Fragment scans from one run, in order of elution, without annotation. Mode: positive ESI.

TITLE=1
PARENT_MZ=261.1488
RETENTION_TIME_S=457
Ion m/z    Rel. Int.
=====================
98.9777    100
99.9791    20
116.9853   6
140.0029   37
141.0050   13
158.9951   13
159.0388   40
159.0539   13
160.0349   16
END

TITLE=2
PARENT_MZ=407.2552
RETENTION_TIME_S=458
Ion m/z    Rel. Int.
=====================
71.0871    6
83.0870    4
95.0854    11
98.9865    6
109.1044   4
123.1186   5
155.0096   69
253.2526   10
286.9752   22
407.2571   100
END

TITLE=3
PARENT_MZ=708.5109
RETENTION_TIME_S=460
Ion m/z    Rel. Int.
=====================
439.1993   3
495.2648   25
551.3264   25
607.3912   25
663.4514   66
708.5076   100
END

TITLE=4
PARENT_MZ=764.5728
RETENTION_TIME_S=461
Ion m/z    Rel. Int.
=====================
102.1280   28
125.0009   3
184.0721   82
185.0754   21
186.0769   11
327.2899   5
579.5336   100
607.3922   5
663.4552   13
END

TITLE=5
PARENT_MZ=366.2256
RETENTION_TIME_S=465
Ion m/z    Rel. Int.
=====================
88.0769    27
88.1128    100
279.0943   3
366.2293   5
END

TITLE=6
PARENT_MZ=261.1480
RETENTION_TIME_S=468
Ion m/z    Rel. Int.
=====================
98.9748    100
99.9795    18
140.0006   26
141.0043   15
158.9963   11
159.0321   23
160.0017   9
160.0346   18
200.9704   7
201.0604   11
END

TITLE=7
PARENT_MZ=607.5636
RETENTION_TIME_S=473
Ion m/z    Rel. Int.
=====================
57.0720    1
95.0868    1
123.1136   1
253.2507   1
327.0726   1
439.2032   2
495.2599   5
551.3292   3
605.6481   1
607.5645   100
END

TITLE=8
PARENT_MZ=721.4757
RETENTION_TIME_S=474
Ion m/z    Rel. Int.
=====================
59.0625    2
451.2179   5
579.5312   3
580.5364   18
719.1447   2
721.4749   100
END

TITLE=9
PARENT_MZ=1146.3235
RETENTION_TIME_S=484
Ion m/z    Rel. Int.
=====================
281.0502   3
341.0166   4
355.0683   13
371.1006   11
429.0883   16
445.1180   8
503.1207   2
1111.2953  14
1116.6312  2
1146.3239  100
END

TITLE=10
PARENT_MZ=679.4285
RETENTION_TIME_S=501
Ion m/z    Rel. Int.
=====================
343.0509   3
399.1176   7
455.1811   18
511.2413   98
567.3046   37
581.5395   2
623.3676   43
662.4540   4
677.2397   2
679.4268   100
END

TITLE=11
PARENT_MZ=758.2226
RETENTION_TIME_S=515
Ion m/z    Rel. Int.
=====================
221.0835   4
281.0505   17
299.0611   4
341.0172   8
355.0693   6
359.0282   2
415.0361   6
429.0881   10
503.1069   15
758.2213   100
END

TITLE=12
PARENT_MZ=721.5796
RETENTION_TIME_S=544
Ion m/z    Rel. Int.
=====================
347.2906   1
397.2738   14
451.2183   1
721.5774   100
END

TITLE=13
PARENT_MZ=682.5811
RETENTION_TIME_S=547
Ion m/z    Rel. Int.
=====================
297.2799   6
497.2687   6
552.3392   6
553.3303   10
579.5390   4
609.3929   7
609.4180   4
664.6642   13
665.4599   48
682.5798   100
END

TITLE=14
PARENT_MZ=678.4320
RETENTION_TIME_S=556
Ion m/z    Rel. Int.
=====================
360.3512   3
361.3535   6
362.3582   7
363.3618   3
641.6281   8
642.6322   7
643.6365   100
661.6497   3
END

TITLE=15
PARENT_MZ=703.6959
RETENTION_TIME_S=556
Ion m/z    Rel. Int.
=====================
343.2589   5
344.2663   7
360.3460   1
362.3581   2
643.6351   3
703.6951   100
END

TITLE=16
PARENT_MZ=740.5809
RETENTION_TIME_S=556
Ion m/z    Rel. Int.
=====================
80.9509    2
82.9456    4
360.3531   3
460.3531   9
680.6182   38
681.6215   3
682.6227   13
722.6203   4
722.6967   5
740.5786   100
END

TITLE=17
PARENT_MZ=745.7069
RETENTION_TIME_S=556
Ion m/z    Rel. Int.
=====================
88.0764    37
88.1131    43
680.6317   8
685.6161   7
743.2925   2
745.7060   100
END

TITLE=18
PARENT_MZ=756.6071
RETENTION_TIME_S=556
Ion m/z    Rel. Int.
=====================
337.2401   21
355.2512   8
397.2912   3
415.3027   1
416.3057   1
696.5839   39
714.5872   1
756.6053   100
END

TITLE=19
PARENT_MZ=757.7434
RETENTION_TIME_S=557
Ion m/z    Rel. Int.
=====================
100.1122   23
337.2406   36
338.2451   27
355.2517   15
356.2542   10
398.2947   5
696.5863   6
697.5865   100
715.5922   4
757.7411   67
END

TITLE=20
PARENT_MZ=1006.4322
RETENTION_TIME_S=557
Ion m/z    Rel. Int.
=====================
337.2363   1
677.1010   2
677.6114   63
678.1134   36
680.6194   4
910.5848   2
946.4012   2
946.4936   6
946.5597   7
1006.4264  100
END

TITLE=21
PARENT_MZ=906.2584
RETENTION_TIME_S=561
Ion m/z    Rel. Int.
=====================
221.0835   3
281.0506   4
295.1028   2
341.0173   5
355.0693   13
359.0282   1
429.0881   21
503.1065   2
889.2312   1
906.2582   100
END

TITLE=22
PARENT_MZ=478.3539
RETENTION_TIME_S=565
Ion m/z    Rel. Int.
=====================
88.0764    10
88.1127    100
478.3497   11
END

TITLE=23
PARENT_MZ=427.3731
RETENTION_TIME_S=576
Ion m/z    Rel. Int.
=====================
121.1002   10
139.1102   21
149.0236   29
185.1150   100
203.1262   10
297.2429   16
315.2477   12
344.9858   15
366.9843   10
427.3782   54
END

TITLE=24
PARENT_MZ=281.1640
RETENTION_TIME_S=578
Ion m/z    Rel. Int.
=====================
121.0275   6
122.0321   4
123.0327   3
149.0224   56
150.0257   84
151.0276   100
205.0840   2
206.0882   5
207.0906   12
281.1648   12
END

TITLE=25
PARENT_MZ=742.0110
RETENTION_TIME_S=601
Ion m/z    Rel. Int.
=====================
576.8519   2
577.8519   32
659.9303   13
742.0074   100
END

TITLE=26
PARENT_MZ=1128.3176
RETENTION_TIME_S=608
Ion m/z    Rel. Int.
=====================
221.0833   3
281.0502   3
295.1022   1
341.0166   2
355.0688   10
429.0876   12
503.1063   4
577.1232   1
1111.2896  3
1128.3145  100
END

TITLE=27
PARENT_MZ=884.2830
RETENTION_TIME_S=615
Ion m/z    Rel. Int.
=====================
579.8240   24
580.8211   38
581.8360   31
587.5083   11
611.8799   12
612.8776   22
613.8900   18
802.6907   16
877.7403   13
884.2787   100
END

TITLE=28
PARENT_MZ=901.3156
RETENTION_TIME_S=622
Ion m/z    Rel. Int.
=====================
596.8544   34
597.8624   17
602.5163   6
611.8706   3
612.8827   20
613.8923   30
816.7076   6
841.4869   4
841.7490   2
901.3140   100
END

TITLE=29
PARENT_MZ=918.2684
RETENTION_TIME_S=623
Ion m/z    Rel. Int.
=====================
611.9031   3
612.8867   19
613.8922   100
614.8979   21
END

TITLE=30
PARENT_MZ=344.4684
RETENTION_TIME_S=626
Ion m/z    Rel. Int.
=====================
152.0624   5
174.9943   6
215.0226   10
233.0327   21
255.2290   9
262.9799   5
284.0858   5
327.0764   100
327.2018   59
328.0802   14
END

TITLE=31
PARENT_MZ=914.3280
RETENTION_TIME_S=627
Ion m/z    Rel. Int.
=====================
608.8582   3
609.8649   36
610.8713   41
611.8774   32
612.8837   17
613.8891   7
614.8934   1
914.3246   100
END

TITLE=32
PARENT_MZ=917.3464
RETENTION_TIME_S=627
Ion m/z    Rel. Int.
=====================
610.8782   2
611.8780   12
612.8838   86
613.8903   61
614.8924   7
917.3412   100
END

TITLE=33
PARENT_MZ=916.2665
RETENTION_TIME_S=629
Ion m/z    Rel. Int.
=====================
610.8712   10
611.8779   100
612.8842   90
613.8896   34
614.8930   4
916.2561   7
END

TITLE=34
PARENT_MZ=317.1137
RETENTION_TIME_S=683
Ion m/z    Rel. Int.
=====================
80.9483    2
88.1124    3
98.9759    3
174.0118   2
256.9319   2
256.9633   30
257.1451   1
274.9734   7
299.1988   4
317.1138   100
END

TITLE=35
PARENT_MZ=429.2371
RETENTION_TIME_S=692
Ion m/z    Rel. Int.
=====================
88.1123    2
309.2064   1
309.2803   1
310.2836   3
324.9833   1
341.0176   8
368.9795   3
369.1232   2
371.1625   10
429.2390   100
END

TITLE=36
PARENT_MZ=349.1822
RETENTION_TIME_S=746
Ion m/z    Rel. Int.
=====================
169.0674   4
187.0779   4
244.8830   4
254.9016   2
286.8931   11
296.9117   2
314.9254   8
331.9535   8
332.9378   3
349.1831   100
END

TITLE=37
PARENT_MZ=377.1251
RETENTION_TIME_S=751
Ion m/z    Rel. Int.
=====================
98.9753    7
217.0527   5
235.0629   5
256.9636   100
261.0421   10
274.9740   25
279.0561   3
316.9054   4
317.0216   3
377.1265   20
END

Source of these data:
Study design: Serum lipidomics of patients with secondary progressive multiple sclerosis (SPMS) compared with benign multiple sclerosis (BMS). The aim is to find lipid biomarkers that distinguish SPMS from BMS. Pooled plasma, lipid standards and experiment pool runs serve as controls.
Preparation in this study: Serum lipid extraction.
Material: lipid standards
Method: LC-QTOF positive mode
Run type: standard
Title: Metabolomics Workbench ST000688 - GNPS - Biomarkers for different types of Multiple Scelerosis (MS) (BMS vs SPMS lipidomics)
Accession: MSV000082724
